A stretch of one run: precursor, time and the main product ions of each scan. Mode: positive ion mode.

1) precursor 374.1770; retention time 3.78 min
182.0941 | 10 / 183.0901 | 4 / 195.0925 | 3 / 199.1210 | 41 / 200.1254 | 6 / 223.0854 | 4 / 225.0981 | 12 / 243.1130 | 11 / 251.0800 | 13 / 269.0902 | 5 / 287.1005 | 44 / 288.1072 | 4 / 311.1443 | 5 / 331.1281 | 100 / 332.1328 | 24 / 333.1326 | 4 / 374.1782 | 22

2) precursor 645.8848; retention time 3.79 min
89.0584 | 100 / 124.0809 | 26 / 126.0903 | 19 / 133.0848 | 55 / 155.1005 | 15 / 177.1107 | 61 / 199.1254 | 39 / 221.1379 | 20 / 232.1301 | 18 / 265.1595 | 15 / 320.1491 | 19 / 410.1549 | 14 / 626.2950 | 25 / 637.3775 | 50 / 643.4030 | 32 / 644.0115 | 19 / 644.3139 | 16 / 645.8793 | 58

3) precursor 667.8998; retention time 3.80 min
89.0589 | 47 / 133.0843 | 32 / 177.1181 | 12 / 193.0493 | 22 / 254.1420 | 25 / 304.1347 | 14 / 374.1697 | 12 / 429.2273 | 12 / 452.2597 | 14 / 656.9091 | 15 / 657.4302 | 19 / 657.9165 | 15 / 659.3795 | 17 / 660.4034 | 12 / 665.3540 | 13 / 665.4172 | 36 / 665.9173 | 51 / 667.8957 | 100

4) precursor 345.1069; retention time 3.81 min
111.0757 | 6 / 167.0692 | 8 / 196.0696 | 5 / 199.1236 | 19 / 214.0623 | 8 / 225.0986 | 15 / 243.1134 | 31 / 251.0788 | 6 / 269.0899 | 7 / 270.0967 | 7 / 271.1493 | 5 / 283.1024 | 8 / 287.1051 | 24 / 303.9366 | 6 / 327.1957 | 12 / 343.1216 | 5 / 343.2177 | 7 / 345.1071 | 100

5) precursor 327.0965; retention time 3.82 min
125.0837 | 6 / 133.0824 | 5 / 153.0128 | 7 / 168.0800 | 8 / 181.0379 | 6 / 186.1315 | 6 / 195.0882 | 17 / 196.0780 | 5 / 223.0846 | 23 / 235.8776 | 7 / 241.0916 | 8 / 251.0793 | 100 / 252.0861 | 14 / 259.0632 | 6 / 278.0995 | 5 / 283.1834 | 5 / 284.1518 | 6 / 325.2132 | 5

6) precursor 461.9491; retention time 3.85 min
80.0516 | 28 / 89.0583 | 100 / 102.0671 | 41 / 124.0805 | 39 / 129.0874 | 9 / 133.0837 | 90 / 144.0770 | 16 / 146.0948 | 27 / 155.0978 | 13 / 166.0904 | 14 / 173.0802 | 9 / 175.0937 | 10 / 175.1346 | 8 / 177.1102 | 34 / 221.1388 | 13 / 303.1685 | 8 / 315.1116 | 8 / 460.2129 | 13

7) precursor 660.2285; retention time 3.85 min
180.0992 | 26 / 195.0317 | 18 / 216.1012 | 84 / 233.1334 | 25 / 242.0654 | 19 / 257.1291 | 17 / 258.1331 | 23 / 259.1493 | 24 / 317.1011 | 19 / 341.1852 | 35 / 517.1325 | 55 / 616.2377 | 100 / 617.2313 | 27 / 641.3210 | 18 / 657.3268 | 30 / 657.3663 | 61 / 658.2833 | 22 / 660.2289 | 46

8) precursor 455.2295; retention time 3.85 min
87.0397 | 11 / 111.1161 | 100 / 112.1159 | 10 / 127.1106 | 42 / 133.0848 | 31 / 155.0980 | 27 / 166.0909 | 14 / 169.0974 | 12 / 175.1089 | 18 / 177.1094 | 23 / 197.0731 | 9 / 197.1338 | 14 / 272.9990 | 9 / 295.6865 | 10 / 363.1569 | 11 / 419.2253 | 9 / 453.1646 | 28 / 453.2427 | 14

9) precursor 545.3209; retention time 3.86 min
89.0602 | 6 / 115.0725 | 5 / 133.0840 | 8 / 145.0633 | 5 / 205.0880 | 4 / 240.1196 | 4 / 264.1516 | 4 / 282.1675 | 34 / 337.2119 | 4 / 379.2520 | 4 / 395.2873 | 5 / 434.1854 | 4 / 482.5369 | 4 / 501.3355 | 4 / 514.9613 | 4 / 517.8813 | 4 / 543.3806 | 13 / 545.3223 | 100

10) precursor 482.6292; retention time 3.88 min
89.0583 | 86 / 99.0715 | 16 / 133.0858 | 100 / 166.0847 | 26 / 168.1025 | 28 / 177.1128 | 90 / 178.1108 | 14 / 200.1318 | 26 / 210.1129 | 19 / 221.1353 | 38 / 222.1357 | 16 / 232.1236 | 21 / 245.1574 | 14 / 265.1621 | 38 / 285.1096 | 17 / 374.1594 | 14 / 465.1823 | 16 / 469.2923 | 14

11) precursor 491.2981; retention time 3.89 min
80.0551 | 56 / 89.0586 | 71 / 90.8616 | 11 / 102.0675 | 30 / 124.0655 | 14 / 124.0825 | 19 / 133.0841 | 100 / 146.0880 | 12 / 155.0993 | 34 / 166.0553 | 11 / 166.0854 | 12 / 173.0843 | 11 / 177.1117 | 36 / 210.1172 | 10 / 221.1362 | 11 / 392.1615 | 10 / 396.3258 | 12 / 489.2445 | 15

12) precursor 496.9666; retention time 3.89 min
89.0577 | 100 / 133.0842 | 58 / 144.0747 | 21 / 146.0949 | 45 / 155.0977 | 25 / 177.1105 | 27 / 188.1012 | 46 / 199.1243 | 17 / 210.1140 | 32 / 217.0960 | 19 / 265.1652 | 32 / 276.1589 | 19 / 305.1571 | 18 / 347.1774 | 16 / 415.3426 | 28 / 460.6886 | 16 / 494.2929 | 24 / 495.2867 | 27

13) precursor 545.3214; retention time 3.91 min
145.0623 | 8 / 177.1109 | 4 / 179.0163 | 4 / 198.1871 | 5 / 206.0837 | 5 / 258.1346 | 4 / 262.1221 | 4 / 282.1715 | 32 / 283.1713 | 5 / 301.1573 | 4 / 370.1628 | 4 / 408.6660 | 5 / 443.1780 | 4 / 449.7231 | 7 / 527.3203 | 10 / 528.3134 | 6 / 543.3239 | 4 / 545.3212 | 100

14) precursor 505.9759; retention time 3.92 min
80.0543 | 26 / 87.0424 | 34 / 89.0580 | 95 / 102.0684 | 56 / 124.0770 | 28 / 131.0669 | 16 / 133.0679 | 30 / 133.0857 | 100 / 146.0893 | 22 / 155.0963 | 26 / 177.1120 | 29 / 199.1208 | 35 / 210.1126 | 18 / 265.1587 | 17 / 301.1552 | 22 / 452.2563 | 15 / 462.7160 | 15 / 504.2273 | 17

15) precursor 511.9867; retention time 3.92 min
89.0580 | 69 / 124.0794 | 20 / 126.0916 | 14 / 128.0417 | 15 / 133.0830 | 100 / 151.0676 | 23 / 155.0959 | 24 / 156.1527 | 14 / 166.0896 | 24 / 175.0990 | 26 / 177.1116 | 35 / 187.0877 | 17 / 188.1006 | 26 / 189.1268 | 29 / 221.1382 | 31 / 232.1416 | 16 / 265.1644 | 16 / 504.3120 | 16

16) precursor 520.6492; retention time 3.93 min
89.0584 | 100 / 102.0667 | 21 / 124.0789 | 27 / 131.0685 | 16 / 133.0844 | 99 / 134.0871 | 16 / 146.0930 | 15 / 155.0988 | 29 / 177.1128 | 46 / 188.1038 | 13 / 199.1227 | 39 / 221.1329 | 18 / 232.1248 | 19 / 254.1452 | 16 / 265.1599 | 14 / 309.1848 | 12 / 461.2819 | 11 / 503.3058 | 15

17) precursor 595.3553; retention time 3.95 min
166.0845 | 7 / 180.0997 | 7 / 211.1232 | 6 / 212.1287 | 8 / 225.1295 | 5 / 271.1455 | 5 / 285.1595 | 18 / 343.1637 | 41 / 344.1711 | 58 / 345.1794 | 36 / 346.1803 | 7 / 468.2506 | 9 / 469.2531 | 10 / 470.2653 | 40 / 471.2671 | 6 / 592.3160 | 24 / 593.3338 | 100 / 595.3492 | 97

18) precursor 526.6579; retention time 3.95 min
80.0527 | 11 / 89.0583 | 100 / 103.0371 | 11 / 124.0765 | 21 / 131.0723 | 17 / 133.0834 | 56 / 134.0903 | 11 / 177.1126 | 13 / 187.0941 | 16 / 199.1292 | 22 / 221.1387 | 19 / 232.1304 | 19 / 303.1199 | 12 / 450.1625 | 12 / 477.2129 | 12 / 497.1882 | 11 / 508.2400 | 12 / 524.9906 | 16

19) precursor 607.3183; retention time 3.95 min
89.0570 | 39 / 166.0859 | 29 / 177.1122 | 18 / 180.1004 | 85 / 243.1479 | 20 / 257.1276 | 17 / 301.1527 | 76 / 302.1636 | 24 / 303.1711 | 28 / 317.1459 | 100 / 318.1548 | 22 / 327.1258 | 16 / 353.2177 | 17 / 358.1779 | 65 / 359.1789 | 38 / 521.2454 | 17 / 604.3405 | 16 / 607.3145 | 47

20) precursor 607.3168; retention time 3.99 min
89.0579 | 16 / 133.0827 | 10 / 180.0990 | 61 / 257.1626 | 11 / 301.1489 | 22 / 303.1304 | 15 / 303.1675 | 24 / 315.1319 | 16 / 317.1080 | 10 / 317.1465 | 47 / 318.1479 | 11 / 358.1760 | 31 / 359.1818 | 16 / 482.2223 | 21 / 483.2250 | 9 / 591.3545 | 13 / 605.2947 | 15 / 607.3229 | 100

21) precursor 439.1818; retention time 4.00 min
82.8868 | 5 / 99.0795 | 6 / 111.0392 | 4 / 153.0717 | 4 / 165.1219 | 4 / 194.0371 | 5 / 300.1325 | 4 / 305.1806 | 4 / 342.1511 | 4 / 350.8869 | 4 / 363.3288 | 4 / 397.1371 | 19 / 403.3103 | 4 / 414.6731 | 5 / 436.6780 | 4 / 437.1734 | 4 / 437.2359 | 66 / 439.1822 | 100

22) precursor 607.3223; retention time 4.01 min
166.0826 | 19 / 168.0999 | 43 / 177.1108 | 21 / 180.1000 | 47 / 226.1289 | 24 / 257.1312 | 20 / 271.1394 | 16 / 301.1544 | 42 / 302.1603 | 19 / 303.1342 | 35 / 303.1693 | 53 / 315.1273 | 37 / 317.1549 | 16 / 358.1729 | 77 / 359.1892 | 18 / 360.1801 | 16 / 482.2318 | 16 / 607.3282 | 100

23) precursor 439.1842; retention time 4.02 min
155.0949 | 5 / 173.0897 | 6 / 180.0983 | 8 / 193.0440 | 5 / 201.1087 | 6 / 219.1437 | 6 / 232.0957 | 5 / 305.1513 | 13 / 356.1086 | 8 / 377.6609 | 5 / 386.6671 | 5 / 387.6736 | 5 / 397.1369 | 28 / 398.1262 | 6 / 414.1754 | 7 / 431.1930 | 5 / 437.2378 | 80 / 439.1833 | 100

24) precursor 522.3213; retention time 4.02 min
89.0611 | 27 / 133.0823 | 14 / 168.0792 | 15 / 177.1089 | 14 / 187.1090 | 15 / 231.0920 | 13 / 236.1405 | 17 / 279.0768 | 12 / 390.1822 | 12 / 399.1923 | 14 / 404.1604 | 17 / 422.1391 | 15 / 427.6753 | 18 / 475.0192 | 13 / 503.3031 | 31 / 519.2775 | 14 / 520.3373 | 15 / 522.3199 | 100

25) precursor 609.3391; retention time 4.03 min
180.0998 | 100 / 181.1004 | 22 / 301.1556 | 43 / 303.1381 | 20 / 303.1713 | 53 / 304.1759 | 22 / 305.1463 | 21 / 317.1532 | 34 / 319.1684 | 18 / 358.1767 | 76 / 359.1816 | 52 / 360.1802 | 18 / 482.2231 | 27 / 591.3700 | 18 / 592.3698 | 20 / 606.3321 | 69 / 607.3267 | 84 / 609.3417 | 55

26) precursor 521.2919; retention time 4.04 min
89.0589 | 10 / 133.0846 | 18 / 145.0348 | 8 / 166.0909 | 13 / 219.1237 | 9 / 313.0440 | 10 / 337.0624 | 9 / 360.1754 | 8 / 393.2244 | 8 / 429.2538 | 8 / 477.4502 | 13 / 482.2360 | 12 / 503.2519 | 8 / 503.3081 | 19 / 509.2632 | 9 / 510.1746 | 8 / 518.2863 | 22 / 521.2954 | 100

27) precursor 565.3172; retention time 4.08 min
89.0608 | 9 / 121.0563 | 11 / 121.0867 | 8 / 163.0367 | 8 / 189.0391 | 9 / 261.0148 | 9 / 327.0999 | 8 / 358.1297 | 10 / 411.2148 | 12 / 427.2498 | 9 / 436.1728 | 10 / 519.0648 | 8 / 546.1944 | 10 / 547.3346 | 19 / 557.7861 | 9 / 562.2313 | 9 / 563.2240 | 14 / 565.3220 | 100

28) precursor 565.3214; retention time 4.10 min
89.0605 | 15 / 213.1627 | 8 / 255.0875 | 9 / 263.1447 | 9 / 276.1475 | 9 / 303.1770 | 9 / 312.0883 | 8 / 313.8222 | 9 / 365.1161 | 10 / 417.2274 | 11 / 448.2006 | 9 / 487.2278 | 9 / 494.2566 | 11 / 535.8284 | 9 / 547.3347 | 18 / 548.3412 | 12 / 563.3032 | 11 / 565.3160 | 100

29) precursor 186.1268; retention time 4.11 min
75.0255 | 22 / 84.9579 | 13 / 89.0406 | 19 / 106.9528 | 10 / 107.0509 | 8 / 127.0937 | 25 / 129.0804 | 7 / 144.9959 | 10 / 145.1023 | 38 / 146.1091 | 7 / 163.1145 | 100 / 163.9390 | 9 / 165.1171 | 8 / 166.8999 | 8 / 167.1356 | 8 / 177.0265 | 8 / 181.1264 | 37 / 186.1293 | 24

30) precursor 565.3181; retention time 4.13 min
89.0589 | 11 / 152.0312 | 10 / 158.0579 | 6 / 173.0623 | 6 / 208.1041 | 8 / 221.1321 | 9 / 227.0962 | 8 / 286.1306 | 8 / 338.6549 | 10 / 404.1707 | 9 / 450.2788 | 7 / 462.2036 | 9 / 503.5434 | 7 / 503.7620 | 7 / 520.3538 | 9 / 533.8967 | 9 / 562.3705 | 7 / 565.3204 | 100

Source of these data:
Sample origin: Homo sapiens
MS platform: maXis impact HD
Preparation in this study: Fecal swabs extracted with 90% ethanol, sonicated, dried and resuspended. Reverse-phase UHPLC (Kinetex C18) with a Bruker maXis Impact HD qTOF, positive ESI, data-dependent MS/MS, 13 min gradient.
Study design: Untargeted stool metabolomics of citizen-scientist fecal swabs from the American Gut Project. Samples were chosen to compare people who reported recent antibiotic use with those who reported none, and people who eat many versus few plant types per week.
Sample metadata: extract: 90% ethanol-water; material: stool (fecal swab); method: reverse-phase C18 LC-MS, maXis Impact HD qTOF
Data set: American Gut Phase 1 - Metabolomics
Accession: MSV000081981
